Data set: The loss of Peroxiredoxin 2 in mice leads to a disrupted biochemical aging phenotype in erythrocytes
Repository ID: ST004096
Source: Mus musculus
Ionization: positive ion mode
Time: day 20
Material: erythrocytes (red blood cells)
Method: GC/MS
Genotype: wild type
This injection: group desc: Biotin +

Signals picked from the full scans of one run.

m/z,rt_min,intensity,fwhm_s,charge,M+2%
147.1,12.71,3.7e5,6,-,-
92.1,13.07,4.5e6,1,1,2
91.1,13.07,3.1e6,1,-,-
330.3,13.07,7.1e5,1,1,-
57.1,13.07,5.9e5,1,1,-
55.2,13.07,4.0e5,1,-,-
133.1,13.07,3.7e5,1,1,13
105.1,13.07,3.2e5,1,-,-
149.1,13.11,3.3e5,1,1,10
207.1,13.25,6.5e5,16,-,-
281.2,13.87,3.7e5,2,-,-
206.4,14.01,3.0e5,3,-,-
206.2,14.36,3.2e5,2,-,-
341.1,14.55,3.7e5,13,-,-
72.5,14.62,3.9e5,2,-,-
449.4,14.71,3.5e5,1,-,-
464.5,14.71,3.3e5,1,1,17
333.4,14.72,2.3e6,1,1,4
374.4,14.72,1.9e6,1,1,6
359.4,14.72,1.5e6,1,1,5
373.4,14.72,1.2e6,2,-,-
151.2,14.72,1.2e6,2,-,-
125.2,14.72,1.1e6,2,-,-
76.1,14.72,1.1e6,2,-,-
261.3,14.72,8.5e5,2,1,10
332.4,14.72,8.1e5,1,-,-
165.2,14.72,8.0e5,2,-,-
164.2,14.72,7.3e5,2,-,-
113.1,14.72,7.1e5,2,-,-
150.2,14.72,7.0e5,2,-,-
166.2,14.72,5.6e5,2,-,-
126.2,14.72,5.6e5,2,-,-
139.2,14.72,5.4e5,2,-,-
152.2,14.72,5.2e5,2,-,-
221.3,14.72,5.1e5,2,-,-
464.4,14.72,4.9e5,2,1,11
372.7,14.72,4.8e5,1,-,-
112.2,14.72,4.5e5,2,-,-
167.2,14.72,4.4e5,2,-,-
358.5,14.72,4.3e5,1,-,-
138.2,14.72,4.1e5,2,-,-
153.2,14.72,4.0e5,2,-,-
99.1,14.72,4.0e5,2,-,-
206.3,14.72,7.5e5,2,-,-
124.2,14.72,7.4e5,2,-,-
136.2,14.72,6.3e5,2,-,-
260.3,14.72,6.0e5,2,-,-
302.3,14.72,3.0e5,2,-,-
132.1,14.72,1.3e6,2,-,-
72.1,14.72,7.0e5,2,-,-
274.4,14.72,6.5e5,2,-,-
179.2,14.72,5.1e5,2,-,-
325.0,14.72,3.2e5,2,-,-
129.0,14.73,2.1e7,1,1,21
73.0,14.73,1.4e7,2,1,-
329.4,14.73,1.3e7,1,1,3
75.0,14.73,8.2e6,1,-,-
368.4,14.73,7.6e6,1,1,6
95.1,14.73,6.4e6,1,-,-
119.1,14.73,6.1e6,1,-,-
121.1,14.73,5.8e6,1,-,-
57.1,14.73,5.6e6,1,1,7
353.4,14.73,5.3e6,1,1,6
55.1,14.73,5.2e6,1,-,-
107.1,14.73,5.1e6,1,-,-
81.1,14.73,4.8e6,1,-,-
145.1,14.73,4.7e6,1,-,-
69.1,14.73,4.3e6,1,-,-
105.1,14.73,4.2e6,1,-,-
71.1,14.73,4.0e6,2,-,-
328.3,14.73,3.9e6,1,-,-
93.1,14.73,3.9e6,1,-,-
109.1,14.73,3.9e6,1,-,-
133.1,14.73,3.8e6,1,-,-
147.1,14.73,3.5e6,2,-,-
120.1,14.73,3.5e6,1,-,-
159.2,14.73,3.2e6,1,-,-
91.1,14.73,3.2e6,1,-,-
143.1,14.73,3.0e6,1,-,-
255.3,14.73,2.9e6,1,1,13
67.1,14.73,2.8e6,1,-,-
458.4,14.73,2.7e6,1,1,9
135.1,14.73,2.6e6,1,-,-
161.2,14.73,2.6e6,1,-,-
247.3,14.73,2.5e6,1,-,-
213.2,14.73,2.5e6,1,-,-
79.1,14.73,2.4e6,2,-,-
83.1,14.73,2.3e6,1,1,29
160.2,14.73,2.1e6,1,-,-
117.1,14.73,2.0e6,1,-,-
123.1,14.73,1.9e6,2,-,-
146.2,14.73,1.9e6,1,-,-
106.2,14.73,1.7e6,1,-,-
149.2,14.73,1.7e6,2,-,-
97.1,14.73,1.7e6,2,-,-
163.2,14.73,1.7e6,1,-,-
173.2,14.73,1.7e6,1,-,-
203.2,14.73,1.6e6,1,1,-
108.2,14.73,1.5e6,1,-,-
217.3,14.73,1.5e6,1,-,-
275.3,14.73,1.5e6,2,1,-
144.2,14.73,1.5e6,1,-,-
327.3,14.73,1.4e6,1,-,-
118.2,14.73,1.4e6,1,-,-
157.1,14.73,1.3e6,1,-,-
158.1,14.73,1.3e6,1,-,-
94.2,14.73,1.3e6,2,-,-
443.4,14.73,1.3e6,1,1,10
134.2,14.73,1.3e6,2,-,-
199.2,14.73,1.3e6,1,-,-
77.1,14.73,1.3e6,1,-,-
111.1,14.73,1.2e6,2,-,-
189.3,14.73,1.2e6,1,-,-
122.1,14.73,1.2e6,2,-,-
175.2,14.73,1.2e6,1,-,-
367.4,14.73,1.2e6,1,-,-
92.2,14.73,1.2e6,1,-,-
215.3,14.73,1.1e6,1,-,-
70.2,14.73,1.1e6,1,-,-
219.3,14.73,1.1e6,2,-,-
148.2,14.73,1.1e6,2,-,-
127.1,14.73,1.0e6,2,-,-
96.2,14.73,1.0e6,2,-,-
177.2,14.73,9.9e5,2,-,-
56.1,14.73,9.8e5,2,-,-
155.1,14.73,9.7e5,1,-,-
205.2,14.73,9.5e5,2,-,-
233.3,14.73,9.5e5,1,1,22
326.4,14.73,9.4e5,1,-,-
214.2,14.73,9.3e5,1,-,-
201.2,14.73,9.2e5,1,-,-
191.2,14.73,9.0e5,2,-,-
187.2,14.73,8.9e5,1,-,-
137.2,14.73,8.9e5,2,-,-
116.1,14.73,8.9e5,1,-,-
115.1,14.73,8.9e5,1,-,-
301.3,14.73,8.7e5,1,-,-
142.1,14.73,8.6e5,1,-,-
162.2,14.73,8.3e5,2,-,-
185.2,14.73,8.2e5,1,-,-
246.3,14.73,8.2e5,1,-,-
171.2,14.73,8.1e5,1,-,-
193.2,14.73,8.0e5,2,-,-
245.3,14.73,7.8e5,1,-,-
248.3,14.73,7.7e5,2,1,29
197.3,14.73,7.7e5,1,1,-
110.2,14.73,7.4e5,2,-,-
82.2,14.73,7.4e5,2,-,-
68.2,14.73,7.2e5,2,-,-
352.6,14.73,7.1e5,1,-,-
229.3,14.73,6.9e5,1,-,-
78.2,14.73,6.5e5,1,-,-
174.2,14.73,6.4e5,1,-,-
259.4,14.73,6.4e5,1,-,-
80.1,14.73,6.2e5,2,-,-
90.4,14.73,6.1e5,1,-,-
218.3,14.73,6.0e5,2,-,-
172.2,14.73,5.8e5,1,-,-
196.2,14.73,5.7e5,1,-,-
156.2,14.73,5.6e5,1,-,-
169.1,14.73,5.2e5,1,-,-
200.2,14.73,5.1e5,1,-,-
227.2,14.73,5.0e5,1,-,-
273.3,14.73,4.9e5,1,-,-
103.1,14.73,4.9e5,1,-,-
228.2,14.73,4.8e5,1,-,-
181.2,14.73,4.7e5,1,-,-
101.1,14.73,4.7e5,1,-,-
186.2,14.73,4.5e5,2,-,-
340.4,14.73,4.4e5,2,-,-
209.1,14.73,4.3e5,3,-,-
216.3,14.73,4.2e5,2,-,-
195.2,14.73,4.2e5,1,-,-
141.1,14.73,4.2e5,2,-,-
366.5,14.73,4.1e5,2,-,-
61.0,14.73,4.1e5,1,-,-
220.3,14.73,4.1e5,2,-,-
231.2,14.73,4.0e5,2,-,-
241.3,14.73,3.9e5,1,-,-
192.2,14.73,3.8e5,2,-,-
182.2,14.73,3.5e5,1,-,-
202.3,14.73,3.5e5,2,-,-
89.1,14.73,3.5e5,2,-,-
170.2,14.73,3.5e5,2,-,-
351.7,14.73,3.4e5,2,-,-
188.3,14.73,3.4e5,2,-,-
194.2,14.73,3.3e5,1,-,-
176.2,14.73,3.3e5,2,-,-
339.4,14.73,3.2e5,1,-,-
183.2,14.73,3.2e5,1,-,-
53.1,14.73,3.1e5,2,-,-
127.9,14.73,1.2e6,1,-,-
104.2,14.73,7.8e5,2,-,-
254.3,14.73,3.2e5,1,-,-
206.6,14.95,4.0e5,2,-,-
72.5,14.98,4.5e5,1,-,-
206.5,15.24,5.3e5,2,-,-
206.7,15.38,9.7e5,1,-,-
72.4,15.43,3.1e5,4,-,-
206.1,15.45,3.1e5,2,-,-
